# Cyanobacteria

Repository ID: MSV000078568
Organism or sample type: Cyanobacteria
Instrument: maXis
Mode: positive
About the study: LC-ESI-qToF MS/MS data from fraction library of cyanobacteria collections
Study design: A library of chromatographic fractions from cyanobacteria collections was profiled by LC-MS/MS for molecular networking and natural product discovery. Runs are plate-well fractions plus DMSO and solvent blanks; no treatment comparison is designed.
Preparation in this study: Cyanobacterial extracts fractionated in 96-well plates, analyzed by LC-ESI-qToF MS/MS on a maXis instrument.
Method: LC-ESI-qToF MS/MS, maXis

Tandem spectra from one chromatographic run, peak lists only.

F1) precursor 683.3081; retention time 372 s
peak_list = [
    (121.0729,69),
    (214.1145,53),
    (259.1209,57),
    (271.0050,80),
    (291.2295,47),
    (363.9359,50),
    (393.1335,50),
    (411.1839,58),
    (429.7183,66),
    (471.0688,54),
    (483.0179,59),
    (507.3112,100),
    (575.9892,51),
    (586.2366,50),
    (592.2755,54),
    (597.3132,38),
    (597.9460,49),
    (598.3234,43),
    (602.1826,51),
    (679.4758,46)
]

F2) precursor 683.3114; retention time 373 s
peak_list = [
    (176.0271,77),
    (226.9522,93),
    (243.9406,75),
    (273.2110,80),
    (279.1577,69),
    (288.1673,75),
    (289.1411,95),
    (301.1447,74),
    (331.2305,72),
    (345.1335,75),
    (366.1526,72),
    (371.1622,72),
    (379.9478,100),
    (402.2537,79),
    (414.8522,70),
    (441.2800,69),
    (525.0167,72),
    (570.1529,84),
    (599.1388,74),
    (617.1798,69),
    (656.1226,69),
    (658.3879,93)
]

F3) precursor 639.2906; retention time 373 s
peak_list = [
    (140.0814,48),
    (222.9257,63),
    (330.8250,51),
    (411.2121,49),
    (413.1111,56),
    (436.2234,46),
    (473.1184,47),
    (485.1108,43),
    (553.3047,100),
    (569.3088,47),
    (602.1140,56),
    (610.3511,46),
    (635.4483,64),
    (637.4617,44)
]

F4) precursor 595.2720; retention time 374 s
peak_list = [
    (45.9048,81),
    (155.0733,65),
    (156.0762,100),
    (185.0811,70),
    (185.1326,65),
    (215.1150,70),
    (243.1175,93),
    (295.1242,76),
    (315.1847,89),
    (317.1133,70),
    (390.8755,80),
    (509.2759,93),
    (514.8876,70),
    (522.2794,85),
    (544.3297,67),
    (593.2781,85),
    (593.4438,54),
    (595.2721,76)
]

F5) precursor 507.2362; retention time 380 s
peak_list = [
    (127.0350,85),
    (155.0658,83),
    (156.0776,87),
    (188.0575,89),
    (226.9441,83),
    (227.1979,87),
    (247.0930,77),
    (343.8292,81),
    (360.7003,83),
    (369.9626,83),
    (370.9164,92),
    (372.9852,100),
    (393.1645,87),
    (393.9305,92),
    (421.2250,89),
    (422.8797,92),
    (435.2317,79),
    (463.2823,89),
    (473.2520,83),
    (483.1878,83),
    (505.1298,79),
    (505.3455,98)
]

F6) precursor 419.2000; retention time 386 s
peak_list = [
    (146.0994,78),
    (165.0940,85),
    (188.0797,96),
    (199.0628,87),
    (205.1000,91),
    (253.1772,85),
    (260.7220,85),
    (267.0097,100),
    (281.1131,76),
    (296.0209,91),
    (301.1379,85),
    (309.1196,81),
    (318.1847,87),
    (335.9159,81),
    (350.1617,93),
    (350.8957,98),
    (357.2018,78),
    (370.9860,98),
    (371.1700,94),
    (386.2409,93),
    (417.1472,96),
    (417.2134,94)
]

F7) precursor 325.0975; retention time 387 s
peak_list = [
    (135.0398,30),
    (159.9664,35),
    (171.0673,35),
    (177.1114,29),
    (179.1406,27),
    (180.0644,37),
    (182.0666,61),
    (183.1073,32),
    (185.1949,31),
    (209.1305,29),
    (225.1181,30),
    (241.8687,31),
    (245.0734,33),
    (265.1593,30),
    (267.2048,56),
    (283.2593,28),
    (285.2747,80),
    (286.3069,100),
    (303.2897,30),
    (309.2175,40),
    (323.1740,33),
    (323.2635,37)
]

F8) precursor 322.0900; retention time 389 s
peak_list = [
    (105.0694,80),
    (133.0650,17),
    (139.0656,17),
    (150.0539,19),
    (167.0714,15),
    (168.0606,18),
    (171.0651,19),
    (180.0686,100),
    (182.0665,22),
    (189.0759,30),
    (189.1263,18),
    (197.0964,14),
    (205.1626,17),
    (225.1270,17),
    (235.1896,36),
    (247.0275,14),
    (276.0837,16),
    (278.1344,19),
    (287.8633,17),
    (289.2121,28),
    (303.1684,13),
    (320.2024,30)
]

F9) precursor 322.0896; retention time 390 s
peak_list = [
    (105.0705,84),
    (106.0729,36),
    (121.0689,18),
    (152.1014,19),
    (159.0616,22),
    (171.0628,61),
    (180.0682,100),
    (189.0737,64),
    (215.1443,17),
    (216.2257,21),
    (217.0254,23),
    (227.1772,19),
    (231.1721,18),
    (233.1948,20),
    (234.0709,17),
    (234.1921,23),
    (251.2463,18),
    (262.2667,20),
    (278.0913,18),
    (284.1208,19),
    (314.3763,25),
    (320.2014,59)
]

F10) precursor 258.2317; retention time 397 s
peak_list = [
    (111.1188,35),
    (129.9837,30),
    (142.0739,32),
    (149.1410,35),
    (160.9671,31),
    (168.9828,36),
    (177.1058,45),
    (190.1182,33),
    (199.0766,42),
    (200.9285,29),
    (215.1479,44),
    (216.9548,37),
    (229.1580,44),
    (234.9362,42),
    (256.2628,100),
    (256.3058,42)
]

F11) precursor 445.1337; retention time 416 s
peak_list = [
    (149.0223,5),
    (165.1658,5),
    (205.1002,6),
    (226.9518,6),
    (309.9041,6),
    (322.6523,5),
    (339.0751,12),
    (340.1430,100),
    (341.1477,27),
    (341.1929,5),
    (341.2370,5),
    (341.8918,5),
    (342.1458,7),
    (349.9907,6),
    (356.0848,12),
    (366.1036,5),
    (384.0481,5),
    (419.9678,6),
    (442.2008,6),
    (442.3083,5),
    (443.2344,13),
    (443.3331,8)
]

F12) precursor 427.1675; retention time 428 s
peak_list = [
    (109.1024,7),
    (116.0542,10),
    (123.1157,7),
    (148.1341,7),
    (156.9226,7),
    (157.0473,8),
    (159.1289,7),
    (161.1314,8),
    (171.1057,9),
    (199.1496,8),
    (211.1461,8),
    (213.1706,9),
    (267.2135,10),
    (285.2209,34),
    (286.2302,11),
    (307.2038,50),
    (308.2030,14),
    (311.2959,11),
    (359.0882,8),
    (367.2236,100),
    (367.9214,7),
    (368.2267,33)
]
